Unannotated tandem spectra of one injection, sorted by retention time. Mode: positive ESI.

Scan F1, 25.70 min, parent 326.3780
91.912 (13), 94.008 (14), 119.958 (14), 173.983 (12), 186.222 (21), 187.225 (40), 201.760 (21), 204.987 (19), 205.074 (100), 205.160 (19), 206.853 (12), 224.021 (14), 225.803 (12), 274.258 (15), 284.070 (53), 312.154 (15)

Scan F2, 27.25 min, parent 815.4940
240.252 (5), 259.014 (6), 278.851 (6), 284.070 (23), 303.891 (6), 329.730 (8), 343.230 (5), 358.089 (5), 366.813 (6), 480.467 (6), 505.511 (6), 577.268 (11), 589.480 (100), 617.051 (6), 617.109 (7), 642.661 (5), 646.273 (10), 703.907 (6), 730.403 (6), 801.236 (5), 807.074 (8)

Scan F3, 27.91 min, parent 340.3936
102.122 (4), 119.088 (5), 122.839 (5), 132.915 (6), 163.829 (6), 172.853 (6), 185.025 (5), 188.998 (5), 190.225 (5), 201.772 (8), 205.073 (8), 205.091 (35), 205.113 (5), 220.879 (5), 258.724 (5), 270.782 (4), 284.069 (20), 300.302 (5), 302.354 (6), 323.884 (5), 323.901 (4), 340.394 (100)

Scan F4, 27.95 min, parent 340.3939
126.147 (4), 127.831 (4), 157.023 (4), 205.070 (8), 205.090 (26), 205.108 (6), 235.848 (4), 242.951 (4), 274.266 (6), 276.709 (4), 284.070 (14), 301.049 (4), 324.201 (4), 340.394 (100)

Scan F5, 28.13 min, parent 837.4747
253.059 (7), 253.988 (7), 268.738 (6), 284.069 (29), 301.845 (6), 329.709 (8), 335.052 (9), 373.314 (7), 382.038 (7), 472.476 (10), 495.577 (6), 537.571 (10), 558.521 (7), 581.235 (40), 583.252 (100), 585.808 (7), 646.234 (12), 673.551 (7), 729.660 (9), 773.343 (7), 779.386 (7), 807.079 (12), 837.473 (26)

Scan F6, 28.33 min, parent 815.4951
248.049 (6), 252.095 (6), 258.198 (5), 258.205 (6), 260.824 (6), 275.150 (7), 279.329 (6), 284.070 (27), 309.212 (6), 329.726 (8), 349.653 (7), 374.424 (6), 381.231 (7), 397.317 (6), 431.297 (7), 435.035 (7), 448.793 (9), 466.857 (7), 470.181 (7), 472.451 (9), 531.482 (8), 542.132 (7), 563.760 (7), 578.267 (8), 589.480 (15), 590.484 (100), 642.795 (8), 646.261 (15), 694.700 (7), 723.741 (6), 729.676 (8), 741.563 (8), 807.092 (12)

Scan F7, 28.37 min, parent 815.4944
220.749 (6), 223.899 (5), 258.758 (7), 264.197 (6), 265.225 (6), 284.070 (21), 433.330 (5), 448.781 (8), 514.690 (6), 547.846 (7), 589.480 (11), 590.484 (100), 646.242 (9), 656.799 (8), 729.653 (10), 744.018 (6), 748.721 (7), 807.073 (11)

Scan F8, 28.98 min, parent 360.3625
104.854 (6), 111.950 (7), 201.772 (11), 205.003 (9), 205.079 (9), 205.088 (42), 205.102 (6), 236.780 (6), 246.898 (7), 249.887 (8), 268.300 (35), 274.257 (11), 275.926 (6), 284.069 (24), 305.112 (7), 329.721 (10), 329.898 (7), 335.031 (7), 360.362 (100)

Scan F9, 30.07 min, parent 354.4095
91.905 (12), 101.074 (15), 107.079 (13), 109.101 (12), 154.115 (13), 183.134 (14), 185.922 (13), 187.220 (15), 201.778 (28), 205.068 (20), 205.089 (100), 205.107 (19), 263.800 (15), 274.260 (14), 284.069 (51), 302.371 (21), 334.290 (13)

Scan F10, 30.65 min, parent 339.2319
89.039 (3), 120.999 (3), 131.032 (3), 205.003 (4), 205.068 (4), 205.088 (20), 205.108 (4), 205.174 (4), 209.954 (3), 255.201 (3), 283.170 (21), 284.069 (11), 284.173 (100), 304.998 (3)

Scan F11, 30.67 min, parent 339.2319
88.889 (5), 143.986 (5), 201.782 (8), 205.065 (7), 205.074 (8), 205.085 (42), 205.098 (7), 205.105 (8), 205.121 (5), 273.875 (5), 283.170 (28), 284.070 (23), 284.173 (100), 305.116 (6), 323.867 (5), 329.724 (6), 335.002 (7)

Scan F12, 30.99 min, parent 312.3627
90.987 (6), 103.130 (7), 141.067 (6), 150.166 (6), 158.190 (6), 201.783 (9), 205.006 (9), 205.076 (7), 205.082 (7), 205.091 (43), 205.176 (8), 241.748 (5), 280.957 (6), 284.070 (23), 312.362 (100)

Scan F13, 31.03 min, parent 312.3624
83.866 (4), 92.894 (4), 94.941 (4), 96.021 (5), 109.030 (4), 113.861 (4), 122.839 (5), 122.924 (5), 175.837 (5), 190.887 (4), 201.784 (7), 205.003 (9), 205.083 (16), 205.089 (27), 205.107 (5), 205.176 (5), 225.131 (5), 229.190 (5), 234.740 (4), 247.950 (6), 252.768 (4), 274.273 (7), 284.069 (18), 309.701 (5), 312.362 (100)

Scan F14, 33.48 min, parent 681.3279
201.786 (3), 205.090 (6), 205.100 (12), 284.069 (7), 472.455 (4), 521.256 (7), 537.547 (3), 547.235 (6), 565.244 (55), 579.258 (3), 607.255 (100), 622.316 (6), 646.139 (5)

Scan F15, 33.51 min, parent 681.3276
205.100 (12), 284.071 (5), 521.255 (3), 547.236 (4), 547.479 (3), 565.246 (57), 579.259 (4), 607.257 (100), 622.319 (7), 646.173 (3)

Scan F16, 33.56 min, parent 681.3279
175.991 (4), 201.789 (7), 205.016 (5), 205.092 (6), 205.100 (29), 251.271 (4), 274.256 (5), 274.734 (4), 283.974 (4), 284.070 (15), 292.294 (4), 324.924 (4), 335.031 (5), 378.370 (4), 472.444 (7), 492.724 (4), 494.297 (4), 506.895 (4), 513.685 (4), 517.390 (5), 537.503 (4), 537.535 (5), 548.235 (7), 565.241 (5), 566.247 (45), 575.868 (4), 593.400 (4), 607.252 (14), 608.258 (100), 616.504 (4), 623.332 (6), 646.171 (8)

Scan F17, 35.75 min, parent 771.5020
201.790 (9), 205.026 (10), 205.102 (15), 205.111 (40), 205.122 (10), 205.128 (9), 205.198 (8), 279.159 (11), 284.070 (21), 296.681 (6), 329.744 (8), 373.336 (7), 389.474 (12), 390.202 (6), 394.921 (7), 415.094 (8), 448.819 (9), 456.367 (15), 469.277 (78), 470.280 (100), 474.379 (17), 489.663 (6), 491.914 (7), 501.495 (7), 507.208 (9), 516.333 (9), 537.598 (10), 543.290 (20), 544.295 (48), 562.300 (7), 573.045 (9), 646.295 (12), 662.858 (6), 667.749 (6), 716.486 (8), 761.021 (8)

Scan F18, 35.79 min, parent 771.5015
205.086 (6), 205.109 (28), 205.127 (5), 205.195 (5), 249.909 (5), 263.027 (5), 284.070 (17), 290.294 (5), 310.177 (4), 366.439 (5), 373.307 (5), 389.481 (7), 426.488 (5), 456.371 (11), 457.255 (5), 458.138 (5), 469.277 (83), 470.280 (100), 472.480 (5), 474.380 (7), 482.193 (6), 502.058 (5), 515.862 (5), 543.292 (25), 544.296 (44), 554.866 (5), 618.835 (5), 638.239 (5), 646.278 (8), 655.391 (6), 659.883 (5), 715.097 (4), 771.491 (5)

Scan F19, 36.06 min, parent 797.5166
205.100 (5), 205.111 (30), 205.197 (4), 209.039 (3), 220.938 (4), 223.127 (4), 246.956 (5), 274.277 (5), 284.071 (14), 287.194 (4), 315.246 (4), 373.319 (5), 413.145 (4), 435.716 (4), 453.697 (4), 476.290 (3), 495.293 (100), 522.459 (9), 523.464 (8), 524.476 (14), 525.480 (16), 543.292 (35), 548.281 (4), 550.492 (9), 576.001 (5), 576.340 (4), 577.568 (4), 617.109 (4), 685.343 (4), 715.704 (5), 732.814 (5), 797.517 (76)

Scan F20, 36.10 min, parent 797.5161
205.023 (3), 205.094 (4), 205.108 (22), 205.126 (3), 205.194 (3), 228.138 (4), 242.086 (3), 284.070 (11), 287.068 (3), 303.676 (3), 305.821 (3), 329.726 (3), 347.280 (4), 373.318 (4), 455.696 (3), 466.961 (3), 472.485 (6), 495.293 (100), 497.788 (4), 522.459 (7), 523.466 (5), 524.476 (12), 525.479 (13), 537.580 (6), 543.293 (37), 550.495 (6), 551.495 (10), 646.265 (8), 701.724 (3), 755.633 (3), 772.493 (3), 786.868 (3), 797.517 (84)

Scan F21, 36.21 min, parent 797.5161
205.091 (6), 205.100 (9), 205.110 (41), 284.070 (20), 302.365 (6), 312.040 (6), 373.297 (8), 418.508 (10), 474.911 (6), 493.489 (6), 495.292 (83), 496.296 (100), 543.293 (14), 544.297 (48), 638.834 (7), 664.409 (7), 666.060 (6), 718.972 (7), 730.709 (6)

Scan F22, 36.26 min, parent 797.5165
205.086 (7), 205.110 (31), 205.129 (7), 205.195 (7), 220.114 (5), 249.127 (5), 284.070 (18), 310.740 (5), 313.109 (6), 313.221 (5), 342.704 (4), 422.332 (5), 466.913 (5), 471.120 (5), 472.482 (6), 482.754 (4), 482.793 (5), 490.459 (5), 495.292 (79), 496.296 (100), 506.672 (5), 543.293 (27), 544.295 (45), 597.686 (5), 649.352 (5), 656.808 (5), 677.877 (6), 730.679 (6), 751.487 (5), 789.568 (7)

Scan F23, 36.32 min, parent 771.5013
201.790 (5), 203.236 (5), 205.087 (5), 205.098 (10), 205.107 (29), 205.129 (5), 249.917 (5), 284.070 (18), 289.755 (5), 329.713 (5), 373.330 (5), 385.111 (5), 456.369 (23), 466.994 (6), 469.277 (96), 470.280 (100), 471.458 (6), 472.497 (7), 474.380 (25), 494.578 (5), 512.411 (6), 516.330 (10), 543.292 (28), 544.296 (49), 568.365 (5), 634.201 (6), 756.600 (5)

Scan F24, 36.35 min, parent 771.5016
201.792 (11), 205.025 (6), 205.093 (6), 205.111 (36), 205.123 (7), 230.215 (6), 235.021 (5), 241.807 (5), 250.941 (6), 284.069 (19), 329.716 (7), 335.057 (6), 367.968 (6), 373.320 (7), 432.191 (6), 456.367 (29), 469.277 (92), 470.281 (100), 474.379 (24), 507.520 (6), 513.699 (6), 516.330 (9), 534.342 (7), 540.767 (6), 543.293 (25), 544.297 (40), 544.613 (7), 582.124 (6), 624.847 (6), 639.227 (6), 646.240 (11), 680.881 (6)

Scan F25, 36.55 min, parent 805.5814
221.216 (5), 230.269 (5), 236.150 (12), 261.110 (6), 283.000 (5), 284.071 (20), 284.297 (7), 315.218 (6), 329.752 (7), 386.871 (6), 454.963 (5), 462.878 (5), 470.197 (6), 472.501 (7), 502.353 (100), 503.357 (92), 520.364 (84), 521.368 (69), 537.595 (7), 646.306 (12), 676.336 (6), 750.050 (7), 805.579 (26)

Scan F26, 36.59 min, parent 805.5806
228.015 (4), 235.235 (4), 236.149 (7), 263.763 (5), 274.290 (4), 284.069 (16), 290.220 (4), 304.122 (4), 307.727 (5), 335.908 (4), 363.339 (5), 373.340 (5), 380.734 (4), 406.847 (5), 425.006 (4), 448.807 (5), 450.381 (4), 502.352 (100), 503.355 (89), 508.665 (5), 520.362 (95), 521.366 (80), 528.494 (4), 536.493 (4), 572.251 (4), 598.577 (4), 601.741 (4), 603.038 (5), 617.773 (5), 628.687 (4), 646.280 (7), 693.768 (5), 805.581 (33)

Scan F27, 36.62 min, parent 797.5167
205.026 (4), 205.102 (4), 205.111 (16), 249.922 (3), 284.070 (9), 495.293 (100), 522.461 (7), 523.467 (8), 524.476 (12), 525.479 (15), 543.293 (40), 550.486 (4), 551.494 (10), 646.316 (5), 797.517 (93)

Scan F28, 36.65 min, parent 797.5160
205.023 (4), 205.096 (4), 205.109 (20), 205.194 (3), 274.299 (4), 284.070 (10), 321.157 (3), 359.319 (4), 373.355 (3), 424.192 (3), 427.740 (3), 441.065 (3), 448.809 (3), 472.520 (4), 493.196 (3), 495.293 (100), 522.459 (5), 523.461 (9), 524.476 (14), 525.477 (13), 543.292 (38), 550.492 (4), 551.495 (10), 617.176 (4), 646.282 (5), 666.630 (3), 748.300 (4), 797.516 (94)

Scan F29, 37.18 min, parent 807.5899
236.149 (12), 237.153 (7), 258.721 (5), 278.081 (3), 284.070 (11), 319.155 (4), 335.043 (3), 373.293 (3), 472.457 (4), 500.024 (3), 502.353 (42), 503.356 (96), 504.358 (83), 505.363 (43), 512.047 (4), 520.364 (31), 521.366 (67), 522.369 (60), 523.373 (41), 569.444 (4), 646.245 (5), 706.401 (3), 730.593 (3), 772.439 (3), 807.590 (100)

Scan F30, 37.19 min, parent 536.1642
140.902 (6), 193.227 (6), 201.796 (12), 205.091 (7), 205.104 (13), 205.113 (44), 205.124 (6), 205.198 (8), 215.197 (5), 223.122 (6), 249.884 (6), 281.051 (17), 284.070 (20), 284.198 (6), 299.062 (100), 300.940 (6), 302.350 (7), 324.074 (6), 335.015 (8), 387.696 (8), 415.039 (8), 472.424 (8), 503.107 (99), 507.462 (7)

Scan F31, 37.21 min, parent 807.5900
236.149 (10), 237.152 (4), 284.070 (9), 323.296 (3), 329.003 (3), 330.838 (3), 370.756 (3), 373.289 (4), 400.279 (3), 422.786 (3), 472.445 (4), 502.353 (35), 503.356 (88), 504.359 (73), 505.363 (39), 520.364 (35), 521.367 (70), 522.369 (62), 523.374 (38), 541.324 (3), 607.491 (3), 619.096 (3), 646.241 (4), 682.742 (3), 730.638 (4), 807.590 (100)

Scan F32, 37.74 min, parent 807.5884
216.227 (3), 236.149 (6), 237.153 (5), 237.874 (3), 240.276 (4), 255.134 (3), 258.732 (3), 284.070 (12), 329.044 (3), 405.442 (3), 405.917 (3), 411.146 (3), 415.374 (4), 418.471 (5), 434.290 (4), 492.859 (3), 502.353 (32), 503.356 (86), 504.359 (86), 505.362 (55), 506.843 (4), 520.248 (3), 520.364 (27), 521.367 (69), 522.369 (73), 523.372 (41), 534.301 (4), 537.503 (5), 564.479 (3), 587.032 (3), 617.027 (4), 646.300 (6), 730.241 (4), 797.074 (4), 800.766 (3), 807.590 (100)

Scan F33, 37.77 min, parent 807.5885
222.102 (3), 236.150 (13), 237.154 (5), 255.283 (4), 258.716 (3), 258.736 (4), 258.831 (3), 275.203 (3), 284.070 (10), 292.099 (3), 369.981 (4), 372.747 (3), 408.315 (3), 418.491 (5), 453.271 (4), 472.440 (5), 495.037 (3), 502.353 (39), 503.356 (99), 504.359 (94), 505.361 (47), 520.364 (28), 521.367 (81), 522.369 (83), 523.372 (49), 525.841 (3), 538.787 (4), 562.757 (3), 587.691 (3), 617.070 (4), 641.890 (4), 646.299 (5), 747.939 (3), 807.589 (100)

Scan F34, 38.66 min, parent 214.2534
51.897 (9), 58.057 (6), 66.902 (6), 79.990 (7), 86.000 (6), 100.077 (7), 123.152 (7), 126.046 (7), 201.799 (14), 205.027 (11), 205.111 (51), 205.196 (7), 209.934 (6), 214.253 (100)

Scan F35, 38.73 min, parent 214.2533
72.040 (5), 81.086 (5), 143.812 (7), 146.126 (8), 156.831 (8), 178.089 (6), 193.167 (5), 194.161 (6), 201.800 (10), 205.106 (9), 205.115 (41), 205.129 (9), 205.202 (8), 214.253 (100)

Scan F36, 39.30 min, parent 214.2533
53.027 (4), 54.069 (5), 79.067 (6), 80.087 (6), 96.959 (7), 201.796 (12), 205.025 (8), 205.110 (39), 205.196 (7), 214.253 (100)

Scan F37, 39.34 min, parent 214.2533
73.097 (4), 85.918 (6), 125.845 (6), 142.921 (5), 159.166 (5), 201.797 (10), 205.025 (7), 205.111 (34), 205.124 (4), 205.131 (5), 205.196 (8), 214.253 (100)

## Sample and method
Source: Chlorella sorokiniana
Instrument: LTQ Orbitrap
Sample: material: culture; extract: butanol:dichloromethane (1:1)
Data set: Thesis - Chapter 3: Extraction Solvent
Keywords: Microalgae
